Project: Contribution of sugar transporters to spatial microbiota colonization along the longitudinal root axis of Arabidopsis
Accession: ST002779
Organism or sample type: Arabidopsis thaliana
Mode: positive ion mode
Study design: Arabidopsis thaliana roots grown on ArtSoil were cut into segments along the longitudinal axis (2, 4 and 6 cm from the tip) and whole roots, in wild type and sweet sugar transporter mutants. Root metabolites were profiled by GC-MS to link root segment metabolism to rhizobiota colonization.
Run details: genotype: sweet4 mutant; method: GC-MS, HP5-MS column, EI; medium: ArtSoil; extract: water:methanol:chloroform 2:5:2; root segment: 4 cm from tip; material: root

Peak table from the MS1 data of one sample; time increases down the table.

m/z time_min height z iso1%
221.0 9.22 1.8e3 - -
198.0 9.23 1.7e3 - -
85.1 9.24 5.3e3 - -
113.1 9.24 1.8e3 - -
71.1 9.24 6.4e3 - -
116.0 9.27 1.0e4 - -
179.0 9.27 6.3e3 1 17
144.0 9.27 4.5e3 - -
129.0 9.27 2.3e3 - -
343.1 9.27 1.8e3 - -
146.0 9.27 1.6e3 - -
227.0 9.27 9.0e3 1 18
186.0 9.27 1.8e3 1 16
100.0 9.27 3.8e3 - -
202.0 9.27 1.9e3 - -
133.0 9.28 5.5e3 - -
190.0 9.28 4.0e3 - -
102.0 9.28 3.7e3 - -
217.0 9.28 1.5e3 - -
205.1 9.28 5.2e3 - -
307.0 9.28 2.5e3 1 30
191.0 9.28 2.2e3 1 22
206.0 9.28 1.5e3 - -
103.0 9.29 7.9e3 - -
117.0 9.29 7.3e3 - -
101.1 9.29 4.4e3 - -
183.0 9.29 2.4e3 - -
119.0 9.29 2.2e3 - -
89.0 9.30 1.5e3 - -
341.0 9.30 3.0e3 1 23
94.9 9.30 1.5e3 - -
222.0 9.31 2.6e3 1 17
118.0 9.32 1.8e3 - -
285.1 9.33 7.8e3 1 27
86.0 9.33 3.4e3 - -
172.0 9.33 1.6e3 - -
174.1 9.33 4.6e3 - -
227.0 9.33 1.8e3 - -
146.0 9.33 1.4e3 - -
255.1 9.35 7.0e3 - -
99.0 9.35 6.0e3 - -
113.0 9.35 3.7e3 - -
257.0 9.35 2.2e3 - -
256.1 9.36 6.5e3 - -
143.0 9.37 3.8e3 - -
115.0 9.38 2.3e3 - -
340.9 9.39 2.2e3 1 26
81.0 9.41 2.7e3 - -
171.0 9.41 2.4e3 - -
155.0 9.41 1.8e3 - -
103.0 9.42 5.8e3 - -
129.0 9.42 3.9e3 - -
117.0 9.42 3.7e3 - -
170.0 9.42 2.6e3 - -
191.0 9.42 1.8e3 - -
205.0 9.42 1.4e3 1 21
240.0 9.43 1.3e3 - -
267.0 9.45 5.2e3 - -
268.0 9.45 2.5e3 - -
281.0 9.46 6.7e3 1 27
355.1 9.46 6.0e3 1 36
443.1 9.46 4.7e3 - -
444.1 9.46 2.2e3 - -
445.1 9.46 1.6e3 - -
279.0 9.47 1.4e3 1 28
225.1 9.48 1.9e3 - -
243.1 9.51 1.3e3 - -
171.1 9.51 3.2e3 - -
105.0 9.51 2.1e3 - -
60.9 9.51 2.1e3 - -
185.0 9.51 1.4e3 - -
67.0 9.51 7.5e3 - -
81.1 9.51 6.9e3 - -
86.1 9.51 4.9e3 - -
143.0 9.51 2.4e3 - -
187.0 9.51 2.3e3 1 22
153.1 9.51 2.3e3 - -
169.0 9.51 1.5e3 - -
82.1 9.51 1.2e4 - -
157.1 9.51 7.7e3 1 18
68.1 9.51 2.9e3 - -
101.0 9.51 1.9e3 - -
125.1 9.51 1.4e3 - -
139.1 9.51 1.3e3 - -
141.1 9.52 2.2e3 - -
155.1 9.52 1.7e3 - -
240.0 9.53 2.0e3 - -
241.1 9.55 5.2e3 1 24
256.0 9.55 1.6e3 1 26
293.1 9.57 1.8e3 - -
159.9 9.57 1.6e3 - -
91.1 9.59 4.4e3 - -
119.0 9.60 1.1e4 1 12
208.0 9.60 3.2e3 - -
118.0 9.60 2.1e3 - -
65.0 9.60 1.4e3 - -
116.0 9.60 1.0e4 - -
133.0 9.60 9.6e3 - -
189.1 9.60 9.2e3 - -
117.0 9.60 7.0e3 - -
132.0 9.60 6.1e3 - -
103.0 9.60 5.6e3 1 15
114.0 9.60 5.5e3 - -
101.0 9.60 5.2e3 - -
190.1 9.60 4.3e3 - -
221.0 9.60 4.2e3 - -
85.1 9.60 4.1e3 - -
115.0 9.60 3.4e3 - -
217.1 9.60 3.2e3 - -
174.1 9.60 2.9e3 - -
163.0 9.60 2.7e3 - -
102.0 9.60 2.5e3 - -
89.0 9.60 2.3e3 - -
172.0 9.60 2.1e3 - -
135.0 9.60 1.9e3 - -
86.0 9.60 1.7e3 - -
158.0 9.60 1.6e3 - -
113.0 9.60 1.5e3 - -
306.1 9.61 1.2e4 1 29
216.1 9.61 7.6e3 - -
207.0 9.61 7.4e3 - -
191.0 9.61 3.0e3 - -
99.1 9.61 2.4e3 - -
144.0 9.61 1.8e3 - -
173.0 9.61 1.4e3 - -
185.0 9.61 1.5e3 - -
355.0 9.64 1.4e3 1 33
221.0 9.65 3.6e3 - -
281.0 9.65 2.0e3 - -
230.1 9.65 1.6e3 - -
222.0 9.65 1.3e3 - -
443.1 9.65 1.3e3 1 37
215.1 9.65 1.6e3 - -
255.0 9.66 1.8e3 1 30
129.0 9.68 2.3e3 - -
198.0 9.70 2.3e3 - -
243.0 9.71 1.4e3 - -
141.1 9.72 1.2e4 - -
142.0 9.72 2.5e3 - -
194.0 9.72 1.8e3 - -
151.0 9.72 1.7e3 - -
100.0 9.72 1.6e3 - -
179.0 9.72 1.7e3 - -
111.0 9.75 1.3e3 - -
100.9 9.76 1.4e3 - -
198.0 9.78 1.3e3 - -
136.1 9.80 1.7e3 - -
95.0 9.80 1.6e3 - -
93.0 9.80 1.6e3 - -
240.1 9.81 4.5e3 1 25
221.1 9.81 4.5e3 - -
281.0 9.81 2.6e3 1 28
266.9 9.81 1.9e3 1 23
355.0 9.81 1.6e3 - -
117.1 9.82 1.1e4 1 16
306.1 9.82 5.5e3 1 25
233.1 9.82 2.6e3 - -
116.0 9.82 2.3e3 - -
143.0 9.82 3.1e3 - -
234.1 9.82 2.9e3 1 25
145.1 9.83 1.0e4 - -
111.1 9.83 4.4e3 - -
219.0 9.83 1.9e3 - -
303.1 9.83 1.8e3 1 27
83.0 9.83 1.6e3 - -
185.0 9.84 1.3e3 - -
217.0 9.87 2.0e3 - -
171.0 9.88 2.7e3 - -
132.0 9.90 3.8e3 - -
115.0 9.90 2.5e3 - -
230.1 9.90 2.2e3 - -
191.0 9.90 2.1e3 - -
146.1 9.90 2.0e3 - -
100.1 9.90 8.6e3 - -
130.0 9.90 7.4e3 - -
221.1 9.90 7.3e3 1 14
202.1 9.90 6.3e3 - -
133.0 9.90 5.6e3 - -
203.0 9.90 5.5e3 - -
320.1 9.90 5.1e3 1 31
102.0 9.90 2.8e3 - -
116.0 9.90 1.4e3 - -
186.0 9.90 1.4e3 - -
129.0 9.90 7.9e3 - -
114.0 9.90 3.2e3 - -
204.0 9.90 2.5e3 - -
159.0 9.90 1.5e3 - -
168.1 9.91 2.2e3 - -
68.0 9.91 2.1e3 - -
172.0 9.91 1.5e3 - -
156.0 9.91 1.5e3 - -
112.1 9.91 1.2e4 - -
83.1 9.91 1.2e4 - -
126.1 9.91 1.1e4 - -
141.1 9.91 9.8e3 - -
97.1 9.91 9.6e3 - -
140.1 9.91 7.3e3 - -
155.1 9.91 6.4e3 - -
154.1 9.91 5.2e3 - -
169.1 9.91 3.9e3 - -
111.1 9.91 3.7e3 - -
82.0 9.91 3.6e3 - -
67.0 9.91 3.2e3 - -
170.1 9.91 1.5e3 - -
89.0 9.91 4.0e3 - -
96.0 9.91 2.7e3 - -
228.1 9.92 6.0e3 1 25
157.0 9.92 3.1e3 - -
173.0 9.92 1.7e3 - -
270.0 9.92 1.6e3 - -
268.0 9.93 1.3e3 - -
142.1 9.93 3.9e3 - -
242.0 9.95 1.4e3 - -
174.0 9.95 2.3e3 - -
228.0 9.96 3.0e3 - -
96.0 9.96 1.7e3 - -
128.0 9.97 2.6e3 - -
257.1 9.97 1.4e3 - -
156.1 9.98 2.7e3 - -
114.0 9.98 1.5e3 - -
181.1 9.98 3.4e3 - -
153.0 9.98 2.8e3 - -
238.0 9.98 2.3e3 - -
157.0 9.98 1.4e3 - -
283.1 9.99 7.2e3 1 24
337.1 9.99 4.1e3 1 35
352.1 9.99 1.5e3 1 30
339.0 9.99 1.6e3 - -
355.1 9.99 9.4e3 1 36
266.9 9.99 9.4e3 1 28
443.2 9.99 4.6e3 - -
191.0 9.99 3.8e3 - -
261.1 9.99 3.6e3 1 25
444.1 9.99 2.2e3 - -
205.0 9.99 1.9e3 - -
445.1 9.99 1.4e3 1 40
158.0 10.00 2.4e3 - -
239.1 10.00 1.1e4 1 25
254.1 10.00 9.3e3 1 21
112.1 10.00 1.9e3 - -
146.1 10.01 3.7e3 - -
97.0 10.01 2.7e3 - -
305.0 10.01 1.6e3 - -
72.0 10.03 9.0e3 - -
114.1 10.03 6.7e3 - -
128.1 10.03 5.1e3 - -
143.1 10.04 4.7e3 1 19
111.1 10.04 4.5e3 - -
125.0 10.04 1.3e3 - -
219.0 10.04 2.7e3 - -
95.0 10.04 2.4e3 - -
303.1 10.04 2.2e3 1 33
185.0 10.04 1.6e3 - -
169.0 10.04 1.5e3 - -
115.1 10.04 2.3e3 - -
243.0 10.05 3.9e3 - -
100.0 10.05 3.4e3 - -
244.0 10.05 1.8e3 - -
213.0 10.05 1.6e3 - -
139.0 10.06 2.4e3 - -
337.1 10.06 1.9e3 1 32
224.0 10.06 1.9e3 1 22
283.1 10.06 1.8e3 1 28
156.0 10.06 1.6e3 - -
181.1 10.06 2.5e3 1 23
275.1 10.07 1.9e3 1 31
220.1 10.07 1.0e4 1 21
102.0 10.07 2.5e3 - -
154.1 10.07 2.2e3 - -
157.0 10.08 1.4e3 - -
129.0 10.08 6.4e3 - -
141.0 10.08 3.8e3 - -
159.1 10.08 3.6e3 - -
83.0 10.08 2.4e3 - -
125.0 10.08 1.8e3 - -
204.0 10.08 1.6e3 - -
140.0 10.09 1.7e3 - -
160.0 10.10 2.2e3 - -
217.0 10.10 1.8e3 - -
71.1 10.13 5.2e3 - -
88.0 10.13 1.6e3 - -
169.1 10.13 1.5e3 - -
97.0 10.14 2.3e3 - -
143.0 10.14 3.3e3 - -
141.0 10.14 2.2e3 - -
159.0 10.14 1.3e3 - -
103.0 10.15 4.3e3 - -
229.0 10.15 4.1e3 1 18
219.1 10.15 2.2e3 - -
85.1 10.15 4.0e3 - -
99.0 10.16 2.0e3 - -
114.1 10.17 5.2e3 - -
72.0 10.17 4.1e3 - -
128.0 10.17 1.4e3 - -
140.0 10.20 1.6e3 - -
373.1 10.21 7.9e3 1 37
129.0 10.21 2.5e3 - -
74.0 10.22 4.1e3 - -
100.0 10.22 2.0e3 - -
118.0 10.22 1.7e3 - -
130.0 10.22 1.1e4 - -
117.0 10.22 8.8e3 - -
116.0 10.22 7.7e3 - -
245.0 10.22 4.1e3 1 25
144.0 10.22 1.8e3 - -
185.1 10.22 1.5e3 - -
220.0 10.22 1.4e3 - -
234.0 10.22 2.1e3 - -
202.0 10.22 1.5e3 - -
159.0 10.22 1.3e3 - -
197.0 10.23 1.3e3 - -
125.0 10.24 1.5e3 - -
102.0 10.24 2.8e3 - -
218.0 10.25 1.9e3 - -
258.1 10.26 2.9e3 1 27
243.0 10.26 1.9e3 - -
217.0 10.27 1.5e3 - -
228.0 10.27 3.4e3 1 25
189.0 10.28 1.9e3 - -
198.0 10.29 1.4e3 - -
221.0 10.31 1.4e3 - -
185.1 10.32 2.1e3 1 23
257.0 10.32 2.0e3 - -
129.1 10.33 2.3e3 - -
350.1 10.36 1.5e3 1 30
142.0 10.37 2.0e3 - -
129.1 10.39 2.8e3 - -
70.1 10.39 2.5e3 - -
205.0 10.40 1.4e3 - -
201.0 10.40 1.8e3 - -
257.1 10.44 9.3e3 - -
142.0 10.45 3.8e3 - -
283.1 10.45 1.4e3 1 22
85.0 10.45 3.6e3 - -
258.1 10.47 2.9e3 - -
191.0 10.48 1.6e3 - -
110.0 10.48 2.0e3 - -
228.0 10.49 3.7e3 - -
301.1 10.49 1.6e3 1 30
156.0 10.51 1.8e3 - -
118.0 10.51 1.3e3 - -
132.0 10.51 2.4e3 - -
229.1 10.52 6.7e3 1 19
117.0 10.52 5.2e3 - -
129.0 10.52 2.3e3 - -
146.1 10.52 2.0e3 - -
218.1 10.53 2.6e3 - -
243.0 10.54 1.6e3 - -
142.0 10.54 3.8e3 - -
183.1 10.55 1.8e3 - -
71.1 10.56 6.8e3 - -
99.1 10.56 3.0e3 - -
113.0 10.56 2.2e3 - -
141.1 10.56 1.5e3 - -
85.1 10.56 5.3e3 - -
224.1 10.57 1.0e4 1 14
184.0 10.57 4.3e3 - -
70.0 10.57 2.8e3 - -
82.0 10.57 2.1e3 - -
171.0 10.57 1.4e3 - -
283.1 10.57 6.7e3 1 26
337.1 10.57 3.8e3 1 27
83.0 10.57 2.5e3 - -
352.2 10.57 2.3e3 - -
195.0 10.57 1.5e3 - -
129.0 10.58 6.8e3 - -
157.1 10.58 5.2e3 - -
84.0 10.58 2.0e3 - -
111.0 10.58 1.9e3 - -
253.0 10.59 1.5e3 - -
252.0 10.60 3.7e3 - -
98.0 10.60 1.7e3 - -
209.0 10.60 2.0e3 1 25
128.0 10.61 1.5e3 - -
187.0 10.62 1.7e3 - -
100.0 10.63 1.7e3 - -
132.0 10.64 2.3e3 - -
248.1 10.64 2.1e3 - -
174.1 10.64 2.1e3 - -
86.0 10.64 1.8e3 - -
207.0 10.64 9.0e3 - -
133.0 10.64 7.4e3 - -
221.1 10.64 6.9e3 1 27
262.0 10.64 6.6e3 - -
160.0 10.64 5.9e3 1 20
365.1 10.64 4.2e3 1 39
188.0 10.64 4.2e3 - -
87.0 10.64 3.2e3 - -
235.0 10.64 3.0e3 1 24
205.0 10.64 2.7e3 1 24
208.0 10.64 2.5e3 - -
276.1 10.64 2.4e3 1 31
263.0 10.64 2.4e3 - -
101.0 10.64 1.9e3 - -
189.0 10.64 1.7e3 - -
191.0 10.64 1.5e3 - -
193.0 10.64 1.4e3 - -
143.0 10.64 1.3e3 - -
142.0 10.66 2.5e3 - -
144.0 10.66 2.0e3 - -
